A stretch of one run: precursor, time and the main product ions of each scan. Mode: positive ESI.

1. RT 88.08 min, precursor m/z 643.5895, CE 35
625.3288 999
597.1608 602
307.1871 568
613.3177 532
626.5776 349
470.3875 315
611.2702 266
399.0113 235
527.6198 213
471.2319 203
279.2626 201
494.2711 199
433.8630 188
301.2577 184
351.6976 179
602.0366 177
583.5692 175
555.8300 173
576.6812 171
485.8113 165
513.1025 162
332.9143 161

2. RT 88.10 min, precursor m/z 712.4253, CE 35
515.4019 999
283.1447 162
693.5999 135
599.6656 119
694.4775 114
600.6509 109
307.2677 101
533.2305 99
532.4890 78
638.3626 73
652.6174 39
337.3246 34
624.5474 32
321.2195 31
456.5298 30
528.4667 26
241.1944 26
379.3461 26
666.0459 25
681.2835 25
412.3672 24
610.5646 24

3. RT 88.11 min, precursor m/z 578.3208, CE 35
237.1491 999
470.9757 696
265.0324 590
560.8148 546
221.0463 476
308.9249 421
559.4691 365
177.0316 301
164.8942 241
280.9251 233
209.0436 200
452.4809 177
206.9227 177
470.3406 145
278.9767 138
253.0219 123
353.1292 118
251.1175 114
191.1447 112
420.4467 105
395.3176 105
407.6760 104

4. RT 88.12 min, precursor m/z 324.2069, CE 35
268.2256 999
212.1213 40

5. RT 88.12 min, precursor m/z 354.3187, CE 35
313.1305 999
336.2727 577
331.0186 497
295.0895 104
330.3731 56
318.2471 27
339.2501 21

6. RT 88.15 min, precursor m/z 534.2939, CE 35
426.8987 999
237.1260 580
516.5052 379
424.8420 288
208.9453 254
280.9451 253
165.0113 227
308.7694 205
409.1818 150
220.9759 146
265.1238 121
177.0487 109
426.2245 107
368.8084 101
384.7704 78
324.9348 76
517.2094 72
206.8358 67
498.9999 63
297.2444 55
253.2427 52
498.3907 52

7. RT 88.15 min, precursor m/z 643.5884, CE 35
625.2167 999
585.1133 362
619.5533 337
569.3115 335
439.2605 303
435.3373 291
519.1401 263
269.0913 258
265.1304 247
589.8039 238
449.4377 190
393.3411 190
521.8088 183
542.7441 178
327.2512 164
434.2067 161
345.4277 159
626.0655 154
466.7922 151
265.7562 150
325.2160 149
412.3941 146

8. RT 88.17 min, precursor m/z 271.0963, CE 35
202.9876 999

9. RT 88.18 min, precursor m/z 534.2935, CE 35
426.9655 999
237.0242 724
208.9569 391
516.1945 297
280.9439 294
424.9772 256
309.1013 226
426.3336 224
265.0278 219
165.0474 216
324.9060 174
296.8510 160
220.9929 151
207.0697 115
252.9666 98
177.0153 81
517.1633 78
424.2023 68
498.6547 66
409.1496 63
384.7870 59
368.8021 54

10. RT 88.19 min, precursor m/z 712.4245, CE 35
516.4740 999
695.0706 773
515.7268 396
695.9677 347
669.2059 266
501.3953 174
507.1290 145
655.5682 143
284.3078 140
625.3040 120
510.8024 118
674.3553 118
533.6782 114
532.9207 112
337.0907 109
676.9274 99
627.2656 97
407.2189 90
308.1175 88
355.0355 87
600.5328 82
667.5379 80

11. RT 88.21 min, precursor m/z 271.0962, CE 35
203.0697 999

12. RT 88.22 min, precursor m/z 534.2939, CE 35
426.9472 999
237.1096 559
208.9801 325
426.3406 322
424.8381 274
280.9052 270
324.9816 240
164.9456 239
264.9739 232
308.9123 220
498.7548 153
206.9847 149
221.0056 136
516.8318 128
177.0081 110
368.9678 101
252.9524 79
515.6697 72
191.1214 65
250.9733 51
249.0702 43
234.9489 40

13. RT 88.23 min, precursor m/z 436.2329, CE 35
418.4331 999
419.2677 498
417.4438 390
390.0073 266
401.2218 247
282.2859 183
316.2290 178
319.2621 171
376.3260 169
402.0413 114
232.0156 101
378.2610 95
327.2554 86
224.1716 81
241.1652 79
208.1758 78
335.0788 77
399.1835 72
277.0782 66
296.7802 65
290.3200 63
267.1831 60

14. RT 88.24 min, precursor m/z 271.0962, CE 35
202.9910 999

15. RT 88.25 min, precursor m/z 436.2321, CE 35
418.3688 999
419.1249 932
401.2530 332
417.2850 232
376.3676 154
351.2740 135
377.2868 134
295.7711 115
378.2690 105
303.8189 85
249.2464 84
308.2511 83
263.1718 74
240.1147 72
365.3912 70
367.9984 69
398.4885 69
305.9849 67
359.1515 67
375.2148 61
333.3061 59
335.1365 58

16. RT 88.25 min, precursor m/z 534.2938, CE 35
428.0336 999
427.0952 650
517.4207 443
238.1707 414
237.0672 353
425.7880 265
209.0703 255
282.0376 231
222.0392 216
280.9761 194
253.1631 174
310.0374 172
210.0039 156
308.9650 141
326.0792 133
265.9836 125
165.1341 116
296.8195 116
166.0379 110
475.5383 105
409.8346 101
221.0621 95

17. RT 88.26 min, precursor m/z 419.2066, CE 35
401.1821 999
230.9989 523
151.0620 320
168.9345 275
271.1475 259
361.1381 203
345.1871 187
254.9897 175
317.2801 156
269.0455 154
349.3761 154
256.7694 134
253.7934 122
302.3174 107
357.0912 106
359.0783 105
295.2198 99
277.2339 93
313.3809 92
409.8112 87
299.0482 85
213.0939 85

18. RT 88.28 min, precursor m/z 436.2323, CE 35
417.4794 999
401.3645 891
419.3274 766
362.1463 445
182.9942 425
303.1439 405
380.4571 272
347.1925 248
377.4215 246
289.3253 246
210.1347 220
351.2279 215
352.3315 215
181.0745 205
342.2723 191
153.1905 188
250.2171 175
302.0745 171
392.3212 170
286.1463 168
333.1776 163
220.2192 158

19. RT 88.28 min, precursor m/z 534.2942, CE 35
427.9914 999
427.0824 763
238.0613 460
208.9561 437
426.0385 421
237.1223 418
282.1051 342
165.0775 318
325.8841 275
209.9819 273
265.9251 235
517.4743 214
265.0162 200
309.8424 193
424.8860 177
308.9609 168
220.9776 166
499.9664 162
385.7143 147
281.0558 134
499.3636 114
516.7014 101

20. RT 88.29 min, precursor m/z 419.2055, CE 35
401.3723 999
231.0822 281
345.2304 245
400.2572 195
323.2019 143
151.1121 136
255.1222 125
317.3467 121
133.0300 97
390.2083 95
207.1657 90
315.1530 78
332.8367 65
169.0944 65
313.2417 63
260.9897 63
335.1927 58
177.2116 57
402.1765 55
298.2343 55
327.2925 53
193.0889 51

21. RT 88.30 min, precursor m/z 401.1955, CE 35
383.0251 999
313.2581 697
317.1798 695
155.0242 689
355.2328 456
243.2097 431
140.9523 333
211.1958 305
339.2944 305
215.2355 302
255.1809 300
283.3041 299
263.1962 283
303.1601 260
331.2391 260
197.1705 260
169.1129 255
167.1129 243
225.1266 226
229.2139 224
150.9109 216
311.3694 207

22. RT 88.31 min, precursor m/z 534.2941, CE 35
427.9542 999
238.1415 397
426.9413 368
237.0360 307
281.9769 193
209.1277 155
425.8486 147
499.6896 138
281.0032 127
164.9461 125
326.0854 120
210.0767 109
207.1019 101
517.4589 100
309.2311 99
220.9608 94
221.9777 93
254.0196 90
265.0495 90
457.7526 86
166.0140 82
177.0266 75

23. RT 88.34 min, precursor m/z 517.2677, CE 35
499.2486 999
432.6907 218
283.1771 190
429.4058 182
469.1395 163
459.1825 141
367.3018 135
428.6649 129
325.1634 126
208.9913 123
269.2632 114
407.4183 105
278.9814 100
343.3980 100
433.4493 96
223.0297 95
245.2689 85
473.2971 80
456.0182 79
284.1034 74
405.3491 73
195.0215 68

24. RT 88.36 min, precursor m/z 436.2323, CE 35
419.2574 999
419.8905 868
377.1952 439
379.2288 310
353.0909 257
349.1864 230
402.3842 209
252.9239 193
335.1674 180
337.2321 178
331.1571 175
177.2202 172
427.7200 160
296.2696 150
204.9866 149
409.1501 146
323.2825 144
375.2706 123
195.2036 115
396.0973 113
391.1791 111
275.2438 108

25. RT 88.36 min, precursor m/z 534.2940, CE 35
428.9524 999
239.1573 639
427.2162 636
428.0607 537
283.0623 466
426.3796 351
518.5215 327
211.0865 276
267.0157 207
282.2693 182
327.0595 178
209.9118 175
167.0389 135
370.9905 124
500.5848 117
298.8910 109
252.7361 106
166.0056 100
311.0989 95
254.9425 93
164.9948 93
265.1193 92

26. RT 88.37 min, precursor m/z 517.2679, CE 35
499.2410 999
443.3245 167
429.3043 150
399.3820 144
433.4071 139
401.3731 126
459.0317 115
208.9521 112
369.1534 110
203.1182 105
309.0062 100
425.3701 97
475.2913 95
254.9900 93
357.2478 91
397.3107 86
317.1078 77
249.7239 77
347.1442 76
501.2492 74
311.1626 72
489.4777 72

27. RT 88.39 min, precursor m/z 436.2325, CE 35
419.2325 999
377.3874 451
420.2028 258
391.2741 243
379.2009 165
409.2285 140
192.9951 105
402.2763 92
349.2871 92
351.3708 90
363.2205 87
277.0241 82
405.2964 70
265.1610 68
211.0536 64
275.0757 64
303.3561 64
406.3348 61
249.2981 58
371.3053 56
307.0848 52
357.2219 49

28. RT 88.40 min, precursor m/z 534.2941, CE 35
428.9498 999
239.1077 669
426.8479 510
282.9850 305
210.9530 292
238.1407 274
209.0847 198
427.9523 195
326.7968 182
308.8526 164
164.9802 161
167.0086 161
310.9803 161
220.8747 149
298.8136 141
267.0663 131
424.6701 123
517.7641 112
252.9890 110
296.2996 100
282.1358 99
254.1721 97

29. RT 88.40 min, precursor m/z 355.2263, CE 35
337.3079 999
326.3849 446
313.1379 378
314.1201 311
331.0973 214
267.1814 172
327.4047 134
332.1760 127
257.2181 110
299.2845 86
297.1292 74
255.1503 72
272.9673 56
245.0575 54
149.1595 50
225.1896 49
319.1940 46
295.2786 44
156.9230 40
151.1942 40
308.9910 39
226.9621 38

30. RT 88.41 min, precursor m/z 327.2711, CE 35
311.3303 999
253.0074 198
250.9004 135
283.0727 122
255.1285 110
174.9777 72
264.9575 54
241.1917 51
293.1979 50
176.8436 47
287.3198 47
297.2170 44
288.0294 41
157.0970 39
257.0778 37
189.1622 33
249.2852 32
243.2799 29
294.2320 28
215.0917 28
99.0023 26
271.2882 25

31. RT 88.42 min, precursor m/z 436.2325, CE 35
419.2853 999
377.2390 226
420.0822 205
402.2305 191
323.2516 186
405.1440 162
379.1690 137
391.2908 134
401.3214 129
265.1685 125
363.2080 120
321.0997 119
333.1912 118
250.9811 93
249.1406 87
222.9754 82
191.1121 77
427.7457 75
341.3855 67
309.0891 63
395.2793 63
319.1942 55

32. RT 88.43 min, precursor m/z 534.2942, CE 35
428.9136 999
239.1090 685
426.9869 550
428.0796 385
282.9594 300
209.1123 261
326.9674 212
164.9553 175
265.0828 152
426.2153 151
167.0179 149
518.6031 146
308.9668 141
223.0460 134
281.9384 129
253.1289 127
500.7052 124
236.9849 123
210.0900 120
211.0417 116
311.0353 115
254.7761 115

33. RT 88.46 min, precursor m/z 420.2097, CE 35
402.3320 999
401.3095 303
231.1433 270
361.3797 182
232.0809 144
357.1851 141
193.1337 137
352.2864 124
151.1150 121
151.9299 108
360.1348 102
403.1733 99
374.1837 77
122.9749 72
345.0337 66
261.3011 57
278.1241 57
169.9094 51
133.0161 49
311.2343 47
344.3545 46
255.2203 46

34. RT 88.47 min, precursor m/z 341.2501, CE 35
323.1864 999
247.2319 53
181.1263 53
183.1141 35
299.2185 31
156.9872 30
173.0748 26
135.0825 26
149.1121 25
305.3418 23
121.0701 23
295.2770 20

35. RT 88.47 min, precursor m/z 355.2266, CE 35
337.1436 999
314.1993 351
313.2683 313
257.2000 210
309.2080 171
331.0896 165
267.0047 143
327.3464 87
332.2830 85
281.1429 79
319.1426 78
215.1876 71
151.0290 65
297.0872 65
299.0704 62
149.1365 60
255.1050 58
198.9056 58
203.1631 57
122.8952 56
312.3814 54
190.9022 51

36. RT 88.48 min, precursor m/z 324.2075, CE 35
268.1190 999
212.1156 31

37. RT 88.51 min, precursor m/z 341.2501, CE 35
323.2481 999
299.0738 56
181.1775 55
305.3239 50
135.0608 43
173.0345 39
313.3788 32
157.0531 29
243.1894 28
187.0639 25
121.1040 25
182.9689 25
245.1689 24
168.9523 23
209.0478 21
143.1211 20
159.0527 20

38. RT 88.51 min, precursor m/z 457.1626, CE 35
439.5042 999
383.1882 303
175.1375 277
209.1122 264
309.3208 242
327.2799 232
273.0089 226
369.2341 221
287.1452 191
388.4106 183
133.0423 177
413.2261 177
311.2092 169
159.0626 143
187.1467 140
271.2791 137
282.9918 129
325.2215 120
155.1177 119
229.2017 119
335.3753 113
372.0656 107

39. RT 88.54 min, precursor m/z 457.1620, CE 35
215.1539 999
438.9334 605
397.2487 587
201.1523 515
325.1112 444
255.1739 433
411.3641 393
175.2023 387
403.3504 368
323.2263 359
205.1996 283
395.1334 281
253.3145 240
393.1404 231
273.2070 229
425.2479 228
211.2353 223
159.0737 222
383.3891 221
309.1981 220
199.1031 199
283.2110 199

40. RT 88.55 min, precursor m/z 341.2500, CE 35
323.3010 999
299.0414 61
181.1089 55
247.2500 54
135.0654 41
305.3257 35
156.9805 30
173.0141 25
120.9794 24

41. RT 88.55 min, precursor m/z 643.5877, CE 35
625.4008 999
351.2538 563
555.6595 431
461.0563 308
439.1140 300
473.4341 295
494.8755 257
451.4830 254
437.2375 225
356.2993 224
371.7311 219
525.4136 216
565.4587 208
527.1000 205
393.8915 198
515.6519 193
545.4643 191
393.2530 189
585.1534 186
626.3326 181
291.2357 176
429.1282 174

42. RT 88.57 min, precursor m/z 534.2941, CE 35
426.9011 999
237.0570 679
209.0206 347
280.9769 296
165.0223 249
424.6859 235
308.9163 197
264.9933 160
221.0027 153
296.8325 146
426.0640 129
324.7982 128
252.9730 126
207.0837 120
498.9305 102
176.9597 98
368.8602 94
516.5159 88
384.9189 70
408.7188 65
515.2913 50
190.9062 43

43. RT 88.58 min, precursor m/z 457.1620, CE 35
439.3857 999
215.1024 505
397.4416 490
438.5246 482
179.1307 382
145.1787 303
383.0612 250
212.9570 250
399.3133 222
315.1431 213
327.1814 202
324.9534 193
403.3503 190
177.1738 187
365.3400 177
429.3184 174
381.3958 159
311.2164 145
255.0612 139
313.3098 137
415.4182 137
410.5002 133

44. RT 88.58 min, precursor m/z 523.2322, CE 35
505.4383 999
504.5168 679
184.0901 622
463.2523 309
495.9597 251
338.2584 223
176.9293 211
487.3624 177
507.3793 139
477.5453 134
464.7231 129
405.1267 126
449.4832 112
291.2072 99
255.1162 98
435.3401 97
298.3282 94
339.2648 92
323.0794 92
301.0567 87
486.5425 84
391.6965 77

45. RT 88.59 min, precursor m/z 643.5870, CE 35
626.0644 999
198.0864 874
625.2833 805
511.4081 792
397.2320 738
597.8701 713
335.3366 647
513.2798 595
441.0965 582
563.3966 520
565.6339 497
327.3422 472
599.1232 424
293.3589 409
259.3140 382
558.2551 381
195.0751 380
566.7505 369
277.0771 367
389.2209 351
507.8923 344
367.0776 333

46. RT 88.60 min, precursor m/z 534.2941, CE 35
426.9886 999
237.0531 600
281.0402 321
208.8966 276
221.0349 206
309.0302 182
265.0799 174
425.0323 158
164.9621 158
296.7689 144
426.1924 139
516.5901 135
207.0772 125
324.8232 124
253.0516 117
177.0533 107
498.7487 96
408.8342 77
251.0230 62
384.9854 55
424.3654 43
294.8953 39

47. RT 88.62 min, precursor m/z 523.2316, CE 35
505.3238 999
184.0478 990
504.4141 722
463.2800 467
419.3034 270
177.0412 225
349.1979 210
465.1234 195
393.1152 165
337.2147 165
461.4880 161
449.3326 133
271.2325 119
335.3362 97
217.7449 95
479.4854 94
227.1489 92
431.5062 88
338.2744 87
371.0205 87
329.3477 84
425.2558 83

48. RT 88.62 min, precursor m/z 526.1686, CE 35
507.6104 999
482.4622 545
467.1855 460
477.1495 290
480.2134 268
489.6891 254
398.3135 245
352.3091 217
186.9921 216
314.2617 199
209.0876 193
509.3353 182
325.0656 177
283.1533 162
273.0792 161
333.9841 144
483.1846 141
394.1898 136
496.6008 135
508.4616 134
337.1643 132
236.8416 124

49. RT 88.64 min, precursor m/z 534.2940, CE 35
427.0799 999
237.0721 645
209.0279 354
280.9456 322
424.7799 251
164.9902 219
426.3470 209
309.0261 184
324.9986 183
177.0359 160
264.9314 147
221.0299 143
516.9227 132
207.0051 121
252.9192 115
408.6970 103
516.2685 95
297.0179 74
384.7902 59
498.7689 59
280.2734 55
368.9815 54

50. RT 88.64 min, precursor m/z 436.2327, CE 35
418.3685 999
419.0783 431
401.2017 220
417.3380 192
376.2698 168
377.3908 153
213.0645 65
147.0155 61
314.0313 57
400.2436 56
272.1557 53
390.2198 48
337.2272 48
275.8765 41
212.0097 40
303.3437 36
333.9142 36
372.2396 34
255.1140 32
329.1091 29
402.2639 29
380.8745 26

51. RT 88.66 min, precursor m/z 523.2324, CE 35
505.5588 999
504.8018 763
338.3777 639
463.2892 435
177.0030 378
184.1636 276
487.1073 268
337.2881 243
405.0839 239
350.9560 217
449.3314 177
363.1138 175
435.3399 171
341.2151 171
465.2766 157
391.2310 142
309.1673 131
353.4211 131
185.0255 129
293.2849 117
383.1996 114
439.2947 111

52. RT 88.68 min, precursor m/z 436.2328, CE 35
400.9164 999
419.3266 859
333.9443 536
377.4158 441
367.0896 419
399.8401 365
352.3048 337
215.2518 300
420.0321 278
305.9645 269
155.1241 243
407.7962 211
363.3403 191
298.9884 181
391.7175 175
211.1049 170
378.4443 168
161.0929 162
184.7941 162
279.2613 154
332.1854 151
395.1095 148

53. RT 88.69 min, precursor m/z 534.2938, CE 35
427.9658 999
426.0141 495
238.2182 486
237.1511 483
517.3444 471
210.1086 331
281.0281 301
426.9952 285
281.9680 262
461.3915 224
208.9211 211
516.4169 188
475.4020 185
269.2305 178
477.3521 175
206.9872 165
324.9183 164
253.7686 163
325.9136 148
519.9200 135
433.3185 131
369.9738 127

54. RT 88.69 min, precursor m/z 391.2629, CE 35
373.3382 999
149.0327 620
279.0050 252
335.0530 213
317.1233 187
363.3021 181
355.3172 173
209.1607 173
211.1307 164
291.3505 157
263.2523 149
166.9933 136
265.2263 128
251.2171 117
173.0394 112
277.2898 110
223.0866 106
333.1747 105
349.1766 97
235.1639 94
269.1637 89
282.1322 88

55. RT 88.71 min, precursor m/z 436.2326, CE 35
418.2491 999
419.1376 795
378.3315 267
417.3282 233
377.3109 172
401.1458 125
390.1024 118
399.9181 117
191.1040 101
376.4146 69
279.1541 69
369.1826 64
320.3606 62
382.0838 61
241.0023 61
388.9835 57
371.2396 56
294.7630 56
407.9597 55
337.3082 52
398.1899 51
272.9771 49

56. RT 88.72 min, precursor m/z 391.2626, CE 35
373.1913 999
149.0296 578
278.9247 419
335.2726 287
167.0934 192
233.1378 191
289.2560 166
235.2755 166
363.3442 165
291.1238 162
209.2153 157
281.3290 149
263.1716 148
299.1893 136
307.2797 132
317.0716 131
355.2607 108
173.0626 103
302.9929 102
247.2215 99
275.1841 96
225.0905 96

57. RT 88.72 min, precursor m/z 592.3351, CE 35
485.0819 999
191.0471 63
574.8914 42
188.9518 36
297.0687 35
234.9832 34
276.9366 33
468.7906 32
574.0671 32
322.8816 25
278.9961 22
233.1172 20

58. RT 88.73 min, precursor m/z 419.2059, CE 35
401.3507 999
361.2791 313
230.9720 290
400.3890 275
345.0802 260
237.2597 209
313.2379 203
317.1962 198
291.1399 194
287.1526 164
258.8624 153
374.2258 146
299.0757 145
279.8370 143
359.3108 126
375.1239 124
150.9762 105
255.0748 101
381.9736 100
327.3149 99
210.9561 98
351.2944 95

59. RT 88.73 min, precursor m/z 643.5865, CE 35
625.4608 999
601.5829 464
543.4007 393
611.1891 357
339.3524 320
590.1472 317
461.9922 308
511.3201 304
583.2333 292
626.4336 283
441.1428 257
491.3559 237
463.1577 233
597.1465 232
553.3227 214
467.2330 206
565.4391 206
455.1483 203
607.2983 197
265.1857 191
407.0926 169
409.2523 165

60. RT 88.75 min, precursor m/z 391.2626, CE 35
373.2338 999
148.8999 644
335.2712 414
278.8954 214
291.2097 176
166.9888 166
363.2690 155
333.3436 151
345.3533 147
223.2480 144
275.2361 142
235.1100 140
251.1862 132
355.3498 132
233.2355 129
295.1796 128
261.1510 111
282.2224 111
249.1281 108
145.0630 106
171.1415 97
317.3723 95

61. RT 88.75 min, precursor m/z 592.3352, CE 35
485.0099 999
235.1003 63
297.2505 39
574.5350 36
189.1828 33
190.9059 31
468.8524 26
343.0920 24
233.0965 21
279.2169 20
365.0748 20

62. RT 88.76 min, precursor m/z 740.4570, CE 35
723.3030 999
680.7592 912
722.2980 685
309.3843 546
617.9413 534
704.6596 530
721.4821 502
696.0258 498
368.3063 471
397.3500 360
598.7759 333
436.2202 329
574.5095 286
677.3378 284
552.4765 279
565.3326 277
384.4148 257
725.7488 252
650.2100 218
542.4431 213
682.8734 213
469.2601 202

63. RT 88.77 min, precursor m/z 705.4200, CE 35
687.4614 999
543.4167 553
491.2619 430
601.2478 279
423.1339 179
577.1673 167
396.1589 165
645.7061 163
617.4351 159
575.2065 154
492.2875 152
443.3462 130
616.4699 128
666.9681 123
393.4208 122
395.1920 117
455.0379 115
555.4971 106
659.7224 105
559.1730 104
398.1542 101
519.3090 99

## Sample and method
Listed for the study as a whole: Petroselinum crispum, blank sample
MS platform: LTQ-FT (Thermo Fisher Scientific)
Sample: tissue: shoot; treatment: greenhouse grown; cultivar: Paramount
Title: LC-MS analysis of parsley
